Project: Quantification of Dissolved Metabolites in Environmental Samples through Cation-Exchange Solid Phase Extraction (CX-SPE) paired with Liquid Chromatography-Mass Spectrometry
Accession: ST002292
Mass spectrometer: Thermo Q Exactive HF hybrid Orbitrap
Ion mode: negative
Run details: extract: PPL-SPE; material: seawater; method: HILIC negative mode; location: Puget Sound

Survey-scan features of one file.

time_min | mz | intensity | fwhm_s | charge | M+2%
0.17 | 135.067 | 2.5e5 | 18 | - | -
0.17 | 134.071 | 2.4e5 | 21 | - | -
0.17 | 149.046 | 2.4e5 | 14 | - | -
0.17 | 146.072 | 2.4e5 | 20 | - | -
0.17 | 172.062 | 2.4e5 | 21 | - | -
0.17 | 173.083 | 2.3e5 | 21 | - | -
0.17 | 116.024 | 2.3e5 | 13 | - | -
0.17 | 198.078 | 2.1e5 | 20 | - | -
0.17 | 161.083 | 2.0e5 | 14 | - | -
0.17 | 161.046 | 1.9e5 | 14 | - | -
0.17 | 135.056 | 1.9e5 | 5 | - | -
0.17 | 160.062 | 1.8e5 | 7 | - | -
0.17 | 190.073 | 1.8e5 | 20 | - | -
0.17 | 187.062 | 1.8e5 | 21 | - | -
0.17 | 125.035 | 1.6e5 | 17 | - | -
0.17 | 200.094 | 1.5e5 | 14 | - | -
0.17 | 94.029 | 1.5e5 | 16 | - | -
0.17 | 185.083 | 1.5e5 | 20 | - | -
0.17 | 174.078 | 1.4e5 | 14 | - | -
0.17 | 160.051 | 1.4e5 | 20 | - | -
0.17 | 119.060 | 1.4e5 | 19 | - | -
0.17 | 165.078 | 1.4e5 | 13 | - | -
0.17 | 173.046 | 1.3e5 | 28 | - | -
0.17 | 74.024 | 1.3e5 | 30 | - | -
0.17 | 158.046 | 1.3e5 | 16 | - | -
0.17 | 104.024 | 1.3e5 | 17 | - | -
0.17 | 98.035 | 1.2e5 | 21 | - | -
0.17 | 140.046 | 1.2e5 | 5 | - | -
0.17 | 146.035 | 1.2e5 | 20 | - | -
0.17 | 225.089 | 1.2e5 | 20 | - | -
0.17 | 94.040 | 1.2e5 | 8 | - | -
0.17 | 135.030 | 1.1e5 | 15 | - | -
0.17 | 224.013 | 1.1e5 | 94 | - | -
0.17 | 183.067 | 1.0e5 | 20 | - | -
0.17 | 122.071 | 1.0e5 | 8 | - | -
0.17 | 191.094 | 9.6e4 | 14 | - | -
0.17 | 239.105 | 9.5e4 | 20 | - | -
0.17 | 150.030 | 9.3e4 | 7 | - | -
0.17 | 199.073 | 8.9e4 | 13 | - | -
0.17 | 169.834 | 8.7e4 | 6 | - | -
0.17 | 203.093 | 8.4e4 | 18 | - | -
0.17 | 179.057 | 8.2e4 | 24 | - | -
0.17 | 117.045 | 7.8e4 | 19 | - | -
0.17 | 119.034 | 7.7e4 | 8 | - | -
0.17 | 93.045 | 7.4e4 | 5 | - | -
0.17 | 180.077 | 7.4e4 | 14 | - | -
0.17 | 187.097 | 7.1e4 | 16 | - | -
0.17 | 227.105 | 6.9e4 | 11 | - | -
0.17 | 115.050 | 6.9e4 | 8 | - | -
0.17 | 96.044 | 6.8e4 | 15 | - | -
0.17 | 61.027 | 6.7e4 | 5 | - | -
0.17 | 200.057 | 6.4e4 | 5 | - | -
0.17 | 201.089 | 6.4e4 | 18 | - | -
0.17 | 197.083 | 6.3e4 | 17 | - | -
0.17 | 237.090 | 6.3e4 | 20 | - | -
0.17 | 137.071 | 6.2e4 | 15 | - | -
0.17 | 93.019 | 6.2e4 | 14 | - | -
0.17 | 155.035 | 6.1e4 | 16 | - | -
0.17 | 158.035 | 6.0e4 | 15 | - | -
0.17 | 226.073 | 5.9e4 | 12 | - | -
0.17 | 242.105 | 5.5e4 | 21 | - | -
0.17 | 219.088 | 5.1e4 | 5 | - | -
0.17 | 152.082 | 5.1e4 | 10 | - | -
0.17 | 252.101 | 5.0e4 | 21 | - | -
0.17 | 218.105 | 5.0e4 | 26 | - | -
0.17 | 96.019 | 4.7e4 | 26 | - | -
0.17 | 127.075 | 4.7e4 | 57 | - | -
0.17 | 126.066 | 4.2e4 | 20 | - | -
0.17 | 115.014 | 4.0e4 | 7 | - | -
0.17 | 386.183 | 3.9e4 | 8 | - | -
0.17 | 269.116 | 3.6e4 | 10 | - | -
0.18 | 144.056 | 2.3e5 | 21 | - | -
0.18 | 238.109 | 2.3e5 | 278 | - | -
0.18 | 111.019 | 1.7e5 | 23 | - | -
0.18 | 113.035 | 1.6e5 | 25 | - | -
0.18 | 133.040 | 1.4e5 | 19 | - | -
0.18 | 127.050 | 1.1e5 | 25 | - | -
0.18 | 283.639 | 1.1e5 | 25 | - | -
0.18 | 151.062 | 1.1e5 | 13 | - | -
0.18 | 167.053 | 9.7e4 | 5 | - | -
0.18 | 132.867 | 9.1e4 | 120 | - | -
0.18 | 176.082 | 8.1e4 | 20 | - | -
0.18 | 139.050 | 8.0e4 | 15 | - | -
0.18 | 283.629 | 7.5e4 | 25 | - | -
0.18 | 243.100 | 7.2e4 | 20 | - | -
0.18 | 226.010 | 6.4e4 | 42 | - | -
0.18 | 211.280 | 6.3e4 | 13 | - | -
0.18 | 212.874 | 6.2e4 | 13 | - | -
0.18 | 167.836 | 6.0e4 | 6 | - | -
0.18 | 149.083 | 5.6e4 | 9 | - | -
0.18 | 215.093 | 5.0e4 | 26 | - | -
0.18 | 178.054 | 4.7e4 | 18 | - | -
0.18 | 126.019 | 4.3e4 | 18 | - | -
0.18 | 136.942 | 3.7e4 | 78 | - | -
0.20 | 143.915 | 1.5e5 | 6 | - | -
0.20 | 248.054 | 1.1e5 | 82 | - | -
0.20 | 82.960 | 7.4e4 | 23 | - | -
0.20 | 134.864 | 7.2e4 | 9 | - | -
0.20 | 61.004 | 5.6e4 | 11 | - | -
0.20 | 229.084 | 4.6e4 | 22 | - | -
0.20 | 218.068 | 4.1e4 | 16 | - | -
0.20 | 192.089 | 3.7e4 | 16 | - | -
0.22 | 210.078 | 1.1e5 | 20 | - | -
0.22 | 230.105 | 7.0e4 | 13 | - | -
0.23 | 216.089 | 1.2e5 | 18 | - | -
0.23 | 174.067 | 8.9e4 | 20 | - | -
0.23 | 188.094 | 7.6e4 | 20 | - | -
0.23 | 255.100 | 5.6e4 | 25 | - | -
0.23 | 241.085 | 5.0e4 | 18 | - | -
0.23 | 170.046 | 4.6e4 | 16 | - | -
0.23 | 240.089 | 4.2e4 | 18 | - | -
0.23 | 177.041 | 4.0e4 | 34 | - | -
0.23 | 215.105 | 3.8e4 | 17 | - | -
0.25 | 162.078 | 1.8e5 | 24 | - | -
0.25 | 77.968 | 1.1e5 | 10 | - | -
0.25 | 95.060 | 7.0e4 | 22 | - | -
0.25 | 176.057 | 5.9e4 | 19 | - | -
0.25 | 157.011 | 4.4e4 | 38 | - | -
0.27 | 61.027 | 7.8e4 | 14 | - | -
0.27 | 211.912 | 6.9e4 | 17 | - | -
0.27 | 117.055 | 4.7e4 | 29 | - | -
0.28 | 122.967 | 1.9e5 | 79 | - | -
0.28 | 128.034 | 8.8e4 | 64 | - | -
0.28 | 337.331 | 7.9e4 | 73 | - | -
0.28 | 228.932 | 5.8e4 | 37 | - | -
0.28 | 257.940 | 5.0e4 | 15 | - | -
0.28 | 141.066 | 3.8e4 | 14 | - | -
0.30 | 188.939 | 1.2e5 | 64 | - | -
0.30 | 156.056 | 1.0e5 | 20 | - | -
0.30 | 102.055 | 9.9e4 | 38 | - | -
0.30 | 115.029 | 8.5e4 | 19 | - | -
0.30 | 185.046 | 6.3e4 | 14 | - | -
0.30 | 199.062 | 6.1e4 | 16 | - | -
0.30 | 223.074 | 5.8e4 | 15 | - | -
0.30 | 131.043 | 5.5e4 | 19 | - | -
0.30 | 214.109 | 4.8e4 | 18 | - | -
0.30 | 172.070 | 4.5e4 | 18 | - | -
0.30 | 103.029 | 4.4e4 | 8 | - | -
0.30 | 231.100 | 4.2e4 | 12 | - | -
0.30 | 188.082 | 3.7e4 | 12 | - | -
0.32 | 202.073 | 1.6e5 | 20 | - | -
0.32 | 164.082 | 1.1e5 | 18 | - | -
0.32 | 228.089 | 9.9e4 | 15 | - | -
0.32 | 193.073 | 7.7e4 | 16 | - | -
0.32 | 123.019 | 7.1e4 | 23 | - | -
0.32 | 151.051 | 5.6e4 | 24 | - | -
0.32 | 172.051 | 5.3e4 | 17 | - | -
0.32 | 113.060 | 4.5e4 | 8 | - | -
0.32 | 129.030 | 4.1e4 | 85 | - | -
0.32 | 251.105 | 3.9e4 | 24 | - | -
0.32 | 116.959 | 3.8e4 | 44 | - | -
0.32 | 269.249 | 3.6e4 | 38 | - | -
0.33 | 93.008 | 2.6e5 | 23 | - | -
0.33 | 99.019 | 2.4e5 | 40 | - | -
0.33 | 123.067 | 2.0e5 | 5 | - | -
0.33 | 89.013 | 1.8e5 | 15 | - | -
0.33 | 152.046 | 1.4e5 | 8 | - | -
0.33 | 119.024 | 1.3e5 | 22 | - | -
0.33 | 158.072 | 1.2e5 | 14 | - | -
0.33 | 204.089 | 1.2e5 | 14 | - | -
0.33 | 148.062 | 1.2e5 | 16 | - | -
0.33 | 120.019 | 1.1e5 | 19 | - | -
0.33 | 110.043 | 1.1e5 | 6 | - | -
0.33 | 138.030 | 1.1e5 | 14 | - | -
0.33 | 164.046 | 1.0e5 | 15 | - | -
0.33 | 205.073 | 9.8e4 | 10 | - | -
0.33 | 188.057 | 9.8e4 | 18 | - | -
0.33 | 142.040 | 9.5e4 | 14 | - | -
0.33 | 178.062 | 9.5e4 | 18 | - | -
0.33 | 211.074 | 8.9e4 | 18 | - | -
0.33 | 137.046 | 8.9e4 | 18 | - | -
0.33 | 146.046 | 8.8e4 | 15 | - | -
0.33 | 191.057 | 8.8e4 | 22 | - | -
0.33 | 169.052 | 7.4e4 | 21 | - | -
0.33 | 119.035 | 7.3e4 | 14 | - | -
0.33 | 147.030 | 7.0e4 | 12 | - | -
0.33 | 176.094 | 6.0e4 | 7 | - | -
0.33 | 232.084 | 5.8e4 | 18 | - | -
0.33 | 149.054 | 5.8e4 | 13 | - | -
0.33 | 165.041 | 5.8e4 | 11 | - | -
0.33 | 176.046 | 5.5e4 | 19 | - | -
0.33 | 154.061 | 5.2e4 | 24 | - | -
0.33 | 182.047 | 5.2e4 | 8 | - | -
0.33 | 164.057 | 5.2e4 | 18 | - | -
0.33 | 93.020 | 5.1e4 | 14 | - | -
0.33 | 217.073 | 5.0e4 | 16 | - | -
0.33 | 119.048 | 4.7e4 | 8 | - | -
0.33 | 131.061 | 4.6e4 | 16 | - | -
0.33 | 190.062 | 4.4e4 | 13 | - | -
0.33 | 145.983 | 4.4e4 | 36 | - | -
0.33 | 123.030 | 4.4e4 | 21 | - | -
0.33 | 181.073 | 4.4e4 | 8 | - | -
0.33 | 203.057 | 4.3e4 | 21 | - | -
0.33 | 257.116 | 4.0e4 | 13 | - | -
0.33 | 187.081 | 3.9e4 | 13 | - | -
0.33 | 82.048 | 3.8e4 | 16 | - | -
0.35 | 227.603 | 4.6e4 | 7 | - | -
0.38 | 100.039 | 2.6e5 | 91 | - | -
0.38 | 72.008 | 1.7e5 | 61 | - | -
0.38 | 166.957 | 6.6e4 | 70 | - | -
